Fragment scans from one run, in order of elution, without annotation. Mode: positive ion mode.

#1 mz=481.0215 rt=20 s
# mass/charge,I
365.1055,1.00
203.0524,0.16
222.9597,0.12
80.9481,0.07
445.0342,0.06
180.9492,0.05
185.0413,0.04
165.0015,0.03

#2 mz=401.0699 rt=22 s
# mass/charge,I
245.0506,1.00
143.0190,0.32
227.0405,0.22
185.0297,0.21
401.0707,0.19
383.1032,0.15
161.0302,0.14
155.0187,0.14
167.0193,0.13
263.0614,0.11
80.9481,0.09
239.0174,0.09
203.0401,0.08
305.0719,0.08
257.0275,0.07
164.9210,0.06
173.0298,0.06
275.0611,0.05
82.9451,0.04
365.0928,0.04
257.0515,0.04
145.0346,0.04

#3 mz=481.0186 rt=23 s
# mass/charge,I
365.1056,1.00
222.9599,0.21
203.0525,0.12
445.0301,0.10
180.9488,0.10
80.9481,0.07
165.0009,0.06
185.0413,0.04
186.9829,0.03
282.9802,0.03
374.7076,0.02
204.9943,0.02

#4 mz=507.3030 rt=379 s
# mass/charge,I
97.0285,1.00
507.3031,0.81
194.9997,0.34
237.0111,0.13
104.9677,0.04
164.9894,0.04
218.9995,0.03
176.9889,0.03
174.0285,0.02
123.1047,0.02
184.1014,0.02
168.0750,0.02
77.9984,0.02
122.9790,0.02

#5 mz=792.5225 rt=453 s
# mass/charge,I
671.4486,1.00
321.1673,0.62
705.4503,0.16
433.2223,0.16
675.4385,0.13
792.5244,0.10
211.8614,0.06
164.0328,0.06
142.8493,0.05
141.0941,0.05
105.0588,0.05
104.1435,0.05

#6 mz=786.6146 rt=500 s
# mass/charge,I
184.0734,1.00
699.5529,0.38
786.6199,0.28
86.0965,0.10
712.5844,0.08
124.9997,0.05
113.0595,0.04
134.9739,0.03
83.9342,0.03

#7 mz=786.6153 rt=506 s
# mass/charge,I
184.0733,1.00
699.5546,0.38
786.6208,0.28
712.5844,0.10
86.0967,0.09
124.9998,0.06
394.8606,0.04
606.0102,0.03
577.6403,0.03
101.0220,0.03
105.8975,0.03
83.9782,0.03
134.0090,0.03

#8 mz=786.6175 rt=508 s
# mass/charge,I
184.0734,1.00
699.5535,0.44
786.6247,0.25
86.0965,0.10
712.5861,0.09
417.2957,0.06
524.0200,0.04
85.0286,0.04
744.9511,0.04
260.2474,0.04
634.5089,0.03
250.8479,0.03
196.9507,0.03

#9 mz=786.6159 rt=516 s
# mass/charge,I
184.0733,1.00
699.5541,0.36
786.6201,0.24
86.0965,0.11
124.9996,0.07
712.5831,0.05
699.6685,0.05
113.0596,0.05
417.2996,0.04
132.1496,0.03

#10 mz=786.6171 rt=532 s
# mass/charge,I
184.0734,1.00
699.5535,0.45
786.6234,0.27
712.5853,0.09
125.0001,0.08
86.0967,0.07
671.7286,0.05
85.0287,0.04
488.8024,0.04
520.2112,0.04
79.9378,0.03

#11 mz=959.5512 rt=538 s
# mass/charge,I
639.2303,1.00
607.2062,0.37
589.1936,0.23
444.2142,0.20
621.2215,0.15
681.2425,0.15
649.2293,0.11
576.2038,0.11
585.4308,0.08
545.2029,0.07
622.2601,0.07
206.1397,0.07
178.0811,0.06

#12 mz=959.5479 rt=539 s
# mass/charge,I
639.2297,1.00
607.2043,0.66
589.1929,0.30
444.2152,0.24
681.2433,0.20
621.2159,0.19
579.2089,0.11
681.3488,0.10
563.2128,0.08
657.3510,0.08
97.0284,0.08
507.2274,0.07
402.2023,0.07
91.8699,0.07
535.2144,0.06
649.2269,0.06
192.7876,0.06
206.0355,0.05
444.0298,0.05
302.1514,0.05

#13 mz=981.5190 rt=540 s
# mass/charge,I
567.1864,1.00
671.1965,0.50
703.2239,0.31
589.1923,0.27
629.1829,0.13
585.1962,0.12
621.2183,0.11
643.1987,0.09
545.2033,0.08
661.2109,0.07
342.1893,0.05
236.0416,0.04

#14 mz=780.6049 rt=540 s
# mass/charge,I
762.5881,1.00
236.1494,0.66
524.3587,0.24
252.1443,0.14
144.1016,0.11
506.3480,0.11
474.3782,0.11
516.3904,0.10
456.3679,0.09
498.3776,0.06
118.0861,0.05
184.0737,0.04
289.2160,0.03
146.9816,0.03
95.0857,0.03
162.1125,0.03
84.0809,0.02

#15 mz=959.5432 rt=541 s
# mass/charge,I
639.2302,1.00
607.2036,0.86
589.1955,0.49
681.2452,0.28
563.2144,0.25
621.2192,0.22
444.2118,0.15
545.2011,0.08
564.1854,0.06
191.9975,0.06
267.7724,0.06
167.8909,0.06
112.9058,0.06
166.8703,0.05
121.1244,0.05

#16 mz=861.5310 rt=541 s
# mass/charge,I
861.5331,1.00
347.2201,0.45
793.4854,0.18
537.3005,0.11
635.4632,0.10
685.5031,0.08
319.2297,0.07
538.4604,0.07
400.2311,0.06
641.7005,0.06
322.9825,0.06
419.2781,0.06
289.9445,0.06
223.9154,0.06
122.9974,0.05
146.9688,0.05

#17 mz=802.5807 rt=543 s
# mass/charge,I
715.5115,1.00
347.2195,0.29
802.5832,0.17
184.0732,0.07
561.4112,0.05
681.5434,0.04
743.5095,0.04
459.2727,0.04
85.0286,0.03
113.0599,0.03
140.0682,0.03
699.5195,0.03
319.2233,0.02
417.2986,0.02

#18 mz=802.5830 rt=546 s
# mass/charge,I
715.5120,1.00
347.2194,0.25
802.5799,0.23
184.0734,0.20
681.5450,0.17
140.0683,0.14
561.4167,0.07
417.2980,0.06
699.5195,0.06
743.5081,0.05
459.2707,0.04
281.8009,0.04
92.0951,0.04
463.4681,0.04
701.4812,0.04
211.0156,0.04
100.0408,0.03

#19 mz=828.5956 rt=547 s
# mass/charge,I
741.5276,1.00
347.2196,0.39
828.5952,0.14
587.4299,0.07
725.5333,0.05
459.2722,0.04
769.5196,0.04
113.0597,0.03
685.5010,0.03
85.0285,0.02

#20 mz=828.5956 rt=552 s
# mass/charge,I
741.5276,1.00
347.2193,0.30
828.5969,0.17
587.4309,0.07
459.2729,0.06
769.5175,0.05
725.5288,0.04
113.0595,0.03
85.0285,0.03
685.4990,0.03

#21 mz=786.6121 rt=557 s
# mass/charge,I
184.0734,1.00
699.5552,0.49
786.6210,0.32
86.0965,0.12
125.0001,0.10
712.5826,0.09
185.0770,0.05
408.2835,0.04
416.9411,0.04
85.9157,0.04
603.1047,0.04

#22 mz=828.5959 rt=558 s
# mass/charge,I
741.5272,1.00
828.5952,0.26
347.2186,0.14
725.5304,0.08
329.2094,0.08
769.5214,0.07
184.0732,0.05
85.0286,0.05
417.2999,0.05
459.2701,0.04
113.0599,0.04
441.2633,0.03
195.8006,0.02
625.1744,0.02
453.8553,0.02
652.4368,0.02
636.8074,0.02
80.9995,0.02
235.9754,0.02
94.0439,0.02
251.2052,0.02
265.1885,0.02

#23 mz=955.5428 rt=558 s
# mass/charge,I
555.1876,1.00
627.2092,0.71
513.1771,0.48
523.1574,0.43
572.1917,0.40
645.2200,0.39
677.2482,0.10
595.1844,0.07
627.1086,0.05
588.6320,0.04
683.3080,0.04
75.0932,0.03

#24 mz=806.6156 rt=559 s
# mass/charge,I
788.6030,1.00
236.1493,0.77
524.3577,0.33
500.3951,0.17
506.3489,0.15
144.1018,0.15
482.3847,0.08
289.2162,0.04
285.2411,0.04
165.1273,0.03
162.1126,0.03
81.0699,0.03
84.0809,0.03
86.0965,0.02
95.0856,0.02
747.4963,0.02

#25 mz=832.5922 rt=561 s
# mass/charge,I
711.5178,1.00
693.5062,0.38
832.5909,0.35
729.5279,0.29
343.2245,0.25
140.0679,0.25
715.5154,0.20
745.5306,0.17
727.5095,0.10
697.5056,0.08
455.2769,0.05
361.2350,0.04
740.7342,0.04
148.8308,0.04
150.8360,0.03

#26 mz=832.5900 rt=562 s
# mass/charge,I
711.5170,1.00
832.5861,0.32
729.5280,0.29
693.5092,0.25
715.5118,0.24
745.5197,0.21
140.0684,0.20
343.2247,0.15
727.5064,0.09
560.5104,0.05
775.1108,0.04
396.4203,0.04
755.4980,0.04
361.2362,0.04
172.1771,0.03

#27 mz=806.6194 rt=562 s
# mass/charge,I
788.6050,1.00
236.1496,0.76
524.3571,0.26
500.3964,0.21
144.1017,0.12
506.3487,0.10
482.3829,0.09
289.2174,0.05
146.9814,0.04
162.1125,0.04
285.2420,0.04
335.2590,0.03
623.4859,0.03
109.1009,0.03
603.5835,0.03
244.8924,0.03
382.9775,0.03
148.1505,0.03
84.0806,0.02
109.0288,0.02
225.9352,0.02
167.0837,0.02

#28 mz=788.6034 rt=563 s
# mass/charge,I
788.6045,1.00
236.1491,0.81
184.0734,0.42
524.3544,0.21
144.1020,0.15
500.3948,0.13
506.3476,0.10
252.2767,0.07
482.3898,0.07
701.5509,0.07
783.3684,0.06
361.9524,0.05
94.9822,0.05

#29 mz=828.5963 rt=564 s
# mass/charge,I
741.5274,1.00
828.5971,0.39
725.5312,0.12
347.2192,0.11
184.0735,0.11
769.5261,0.07
329.2088,0.06
459.2719,0.06
723.5296,0.05
113.0600,0.04
85.0284,0.04
131.1607,0.03
322.7345,0.03
655.3052,0.03
127.8764,0.03

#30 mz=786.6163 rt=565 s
# mass/charge,I
184.0737,1.00
699.5534,0.61
786.6224,0.49
712.5853,0.17
86.0966,0.12
113.0592,0.08
290.8301,0.07
625.5288,0.06
427.9687,0.06
431.8357,0.05
232.1984,0.05

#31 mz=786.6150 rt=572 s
# mass/charge,I
184.0735,1.00
699.5510,0.56
786.6205,0.41
86.0965,0.15
417.2974,0.10
712.5875,0.10
181.9364,0.07
160.9802,0.06
151.9878,0.05
167.1511,0.05

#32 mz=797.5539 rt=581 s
# mass/charge,I
797.5519,1.00
682.5190,0.12
184.0732,0.11
636.5177,0.08
347.2196,0.07
665.3113,0.05
323.0355,0.05
316.0473,0.05
242.3009,0.05
271.3281,0.04
111.8422,0.04

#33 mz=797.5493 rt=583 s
# mass/charge,I
797.5490,1.00
682.5221,0.14
636.5222,0.11
486.6671,0.02
664.5140,0.02
670.4730,0.02
470.0412,0.02
185.0758,0.02
312.3872,0.02
372.4550,0.02
229.1347,0.02

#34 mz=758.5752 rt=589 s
# mass/charge,I
184.0733,1.00
550.5188,0.59
306.3157,0.20
564.5350,0.20
324.3257,0.18
86.0966,0.12
758.5701,0.12
294.2186,0.07
225.8690,0.06

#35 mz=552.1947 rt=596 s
# mass/charge,I
355.0705,1.00
299.0622,0.95
285.0095,0.79
91.0575,0.54
223.0644,0.53
225.0439,0.52
239.0960,0.37
359.0279,0.27
371.1017,0.22
373.0818,0.13
268.9787,0.11
227.0226,0.11
429.0889,0.11
281.0504,0.10
167.0557,0.10
221.0838,0.09
91.8699,0.08
283.0291,0.08
91.8651,0.08
297.0821,0.07
407.2464,0.06
303.0190,0.06

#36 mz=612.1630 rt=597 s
# mass/charge,I
299.0619,1.00
355.0705,0.43
225.0431,0.27
223.0640,0.22
285.0100,0.15
281.0518,0.13
297.0829,0.12
91.0573,0.09
283.0308,0.05
227.0223,0.04
373.0808,0.03
266.9995,0.02
115.0863,0.02

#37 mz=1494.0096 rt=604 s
# mass/charge,I
539.2417,1.00
540.2445,0.53
894.5562,0.19
893.5530,0.12
615.2567,0.05
91.8672,0.04
616.2545,0.03
1184.7341,0.02
402.7621,0.02
524.2188,0.02
658.1823,0.02
449.7264,0.02
523.2150,0.02

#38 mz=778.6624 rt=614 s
# mass/charge,I
778.6575,1.00
236.1495,0.84
514.4131,0.27
482.3831,0.15
500.3927,0.14
144.1022,0.14
496.4002,0.11
691.4863,0.09
91.8680,0.07
651.0361,0.04
252.1466,0.04
327.9773,0.04
284.7740,0.04
179.1268,0.04
272.1041,0.04
438.0021,0.04
475.0729,0.03
267.1409,0.03

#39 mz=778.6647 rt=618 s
# mass/charge,I
778.6578,1.00
236.1494,0.94
514.4105,0.32
500.3947,0.21
144.1019,0.17
496.3978,0.16
691.4925,0.15
482.3849,0.14
91.8662,0.08
162.1123,0.04
704.5322,0.04
200.1279,0.04
81.0702,0.03
597.1626,0.03
239.1394,0.03
91.0578,0.03
130.8465,0.03

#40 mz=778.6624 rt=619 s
# mass/charge,I
778.6565,1.00
236.1492,0.91
514.4099,0.27
500.3954,0.20
144.1022,0.17
496.3972,0.15
482.3850,0.10
691.4952,0.10
675.5000,0.05
236.1252,0.04
91.8691,0.04
162.1132,0.04
385.7205,0.03
91.8644,0.03
256.7729,0.03
765.0479,0.03
150.9708,0.03
416.1100,0.02
236.8203,0.02
263.7209,0.02

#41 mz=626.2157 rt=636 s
# mass/charge,I
355.0698,1.00
299.0621,0.67
285.0098,0.64
91.0574,0.50
223.0639,0.40
359.0289,0.36
225.0433,0.32
371.1008,0.22
429.0896,0.16
281.0521,0.10
297.0836,0.10
167.0553,0.09
268.9783,0.09
149.0449,0.08
373.0802,0.08
227.0223,0.07
445.1209,0.07
283.0290,0.05
266.9994,0.05
303.0201,0.04
341.0199,0.04
239.0956,0.03

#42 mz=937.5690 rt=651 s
# mass/charge,I
617.2611,1.00
529.2494,0.19
895.5588,0.16
557.2407,0.15
585.2375,0.11
589.2603,0.07
609.2362,0.07
544.2311,0.07
91.8651,0.06
599.2559,0.06
641.2587,0.06
598.2392,0.06
297.1605,0.05
91.8700,0.05
219.8383,0.04
428.0193,0.04
200.9829,0.03

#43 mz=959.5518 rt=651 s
# mass/charge,I
545.2165,1.00
649.2269,0.65
681.2527,0.36
959.5503,0.32
599.2493,0.21
605.2356,0.16
563.2305,0.13
663.2368,0.12
523.2338,0.12
502.1990,0.11
567.2419,0.08
621.2402,0.07
947.9956,0.06
499.6702,0.06
223.7798,0.06
141.0668,0.05

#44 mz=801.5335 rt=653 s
# mass/charge,I
801.5392,1.00
714.5724,0.44
523.3227,0.16
519.2897,0.15
727.6156,0.06
789.2225,0.06
185.2323,0.06
771.0181,0.06
400.0469,0.05
215.8196,0.05
182.8655,0.05

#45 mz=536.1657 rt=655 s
# mass/charge,I
299.0620,1.00
167.0558,0.26
415.0372,0.15
344.9768,0.14
281.0515,0.10
149.0454,0.09
239.0953,0.07
91.0576,0.07
359.0281,0.06
283.0299,0.04
225.0426,0.04
223.0644,0.03
510.4148,0.03
137.9501,0.02
98.0633,0.02
242.1104,0.02

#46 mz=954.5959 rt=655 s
# mass/charge,I
617.2611,1.00
895.5587,0.16
529.2493,0.12
544.2328,0.10
557.2400,0.10
585.2292,0.08
589.2662,0.05
602.2357,0.04
601.2216,0.04
297.1593,0.03
659.2718,0.02
937.5637,0.02
681.4320,0.02
273.2547,0.02
497.1766,0.02

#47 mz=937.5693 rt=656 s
# mass/charge,I
617.2610,1.00
895.5624,0.14
529.2484,0.13
544.2361,0.09
585.2354,0.08
557.2363,0.08
589.2628,0.05
297.1600,0.04
602.2374,0.03
91.8650,0.03
282.1365,0.02
601.2288,0.02
232.9338,0.02
937.5652,0.02

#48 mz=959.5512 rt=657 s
# mass/charge,I
959.5504,1.00
545.2150,0.50
681.2510,0.32
599.2521,0.15
563.2250,0.10
649.2284,0.10
605.2412,0.07
517.0258,0.06
101.8529,0.06
743.9973,0.06
301.1288,0.06
471.3193,0.06
631.2188,0.05
91.8666,0.05
483.4518,0.05
366.8005,0.05
273.9700,0.05
326.8100,0.05

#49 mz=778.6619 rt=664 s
# mass/charge,I
778.6551,1.00
236.1494,0.87
514.4110,0.31
500.3949,0.17
144.1022,0.15
482.3844,0.14
496.4008,0.12
162.1128,0.03
95.0858,0.03
524.3273,0.02
85.0285,0.02
496.2946,0.02
81.0703,0.02
438.3941,0.02
200.1282,0.02

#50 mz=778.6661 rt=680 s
# mass/charge,I
778.6645,1.00
236.1495,0.79
514.4095,0.29
500.4006,0.13
496.4043,0.12
144.1028,0.11
482.3878,0.11
91.8664,0.05
498.3088,0.04
701.8855,0.04
449.8909,0.04
592.1812,0.03
389.8997,0.03
147.9199,0.03
137.8843,0.03
403.2542,0.03
191.0565,0.03
151.9651,0.03

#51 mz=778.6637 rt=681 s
# mass/charge,I
778.6640,1.00
236.1493,0.91
514.4106,0.38
496.3993,0.21
500.3939,0.19
144.1021,0.15
482.3799,0.11
498.3108,0.07
243.7758,0.04
234.2960,0.04
121.9101,0.04
97.8586,0.04

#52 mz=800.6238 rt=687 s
# mass/charge,I
104.1070,1.00
800.6169,0.83
713.5653,0.54
132.1016,0.18
726.5977,0.13
785.1791,0.07
114.9380,0.07
740.0593,0.07
509.9326,0.07
121.1004,0.07
417.2974,0.06
112.1096,0.06
91.8669,0.05

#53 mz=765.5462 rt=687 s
# mass/charge,I
765.5466,1.00
497.3065,0.13
483.2946,0.13
523.3233,0.09
236.1488,0.09
509.3068,0.06
97.0283,0.05
501.3998,0.05
208.8811,0.04
85.0285,0.04
158.8124,0.03
521.3845,0.03

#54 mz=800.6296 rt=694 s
# mass/charge,I
800.6224,1.00
713.5690,0.87
104.1070,0.68
132.1018,0.17
726.5969,0.16
417.2947,0.07
628.7078,0.07
113.0593,0.06
153.8368,0.06
241.0909,0.05

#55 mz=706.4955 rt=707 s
# mass/charge,I
495.2663,1.00
439.2039,0.56
607.3919,0.50
551.3287,0.49
663.4538,0.35
383.1412,0.25
327.0786,0.15
440.4735,0.03
522.4592,0.03
439.1448,0.03
304.0974,0.03
477.2917,0.03
382.4384,0.03
559.6234,0.03
207.0066,0.03
509.4522,0.03
389.7389,0.03
327.1118,0.03
304.7433,0.03
168.0818,0.03
76.1097,0.02

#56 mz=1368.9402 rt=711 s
# mass/charge,I
495.2656,1.00
663.4534,0.73
439.2032,0.57
551.3281,0.54
607.3921,0.53
383.1441,0.13
327.0793,0.04
408.7118,0.03
850.2103,0.03
644.3595,0.03
237.9514,0.03
227.9919,0.03
186.8392,0.03

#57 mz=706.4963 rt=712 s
# mass/charge,I
495.2661,1.00
607.3912,0.60
551.3287,0.58
439.2036,0.51
663.4543,0.38
383.1412,0.24
327.0781,0.11

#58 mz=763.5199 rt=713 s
# mass/charge,I
101.0710,1.00
481.3008,0.12

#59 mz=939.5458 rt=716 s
# mass/charge,I
574.2417,1.00
661.2468,0.25
542.2111,0.23
469.1869,0.19
573.2336,0.16
541.2085,0.15
524.2007,0.14
660.2413,0.12
501.2126,0.12
601.2277,0.11
523.1983,0.11
629.2275,0.09
633.2544,0.07
852.5491,0.05
602.2344,0.04
572.2289,0.04
525.2142,0.03
556.1901,0.03
500.2047,0.03
527.1938,0.03
442.2014,0.03
592.2465,0.02

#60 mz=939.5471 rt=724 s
# mass/charge,I
574.2380,1.00
573.2355,0.57
661.2522,0.31
559.2146,0.29
558.2101,0.17
486.1869,0.14
660.2402,0.14
587.2289,0.09
629.2439,0.08
552.2140,0.07
485.1826,0.06
731.8627,0.06
104.9057,0.05

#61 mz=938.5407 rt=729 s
# mass/charge,I
601.2298,1.00
525.2137,0.31
555.1879,0.18
513.1766,0.12
573.2351,0.10
660.2429,0.07
628.2151,0.07
527.1934,0.04
586.2055,0.04
879.5270,0.03
469.1858,0.03
558.2126,0.03

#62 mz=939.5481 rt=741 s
# mass/charge,I
602.2328,1.00
601.2298,0.63
629.2235,0.49
526.2178,0.37
525.2131,0.26
661.2556,0.19
556.1889,0.19
514.1776,0.15
513.1766,0.13
574.2449,0.12
555.1870,0.11
543.2275,0.10
880.5258,0.09
552.2114,0.08
470.1920,0.08
628.2167,0.08
585.2480,0.07
793.6570,0.06
451.7709,0.06
469.1779,0.05
782.1827,0.05
141.9261,0.05

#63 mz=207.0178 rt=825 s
# mass/charge,I
115.9641,1.00
133.9746,0.23
184.0016,0.12
165.9910,0.09
116.9719,0.06
156.9908,0.05
165.1136,0.04
148.0867,0.03
190.0977,0.03
138.9797,0.02

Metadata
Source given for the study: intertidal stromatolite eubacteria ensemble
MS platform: Q Exactive
Preparation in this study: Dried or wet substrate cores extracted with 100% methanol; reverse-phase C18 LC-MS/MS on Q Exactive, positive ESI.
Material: stromatolite substrate core
Core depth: bottom
Setting: Middle of pool
Extract: methanol (100%)
Method: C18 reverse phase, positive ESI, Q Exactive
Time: day 1
Data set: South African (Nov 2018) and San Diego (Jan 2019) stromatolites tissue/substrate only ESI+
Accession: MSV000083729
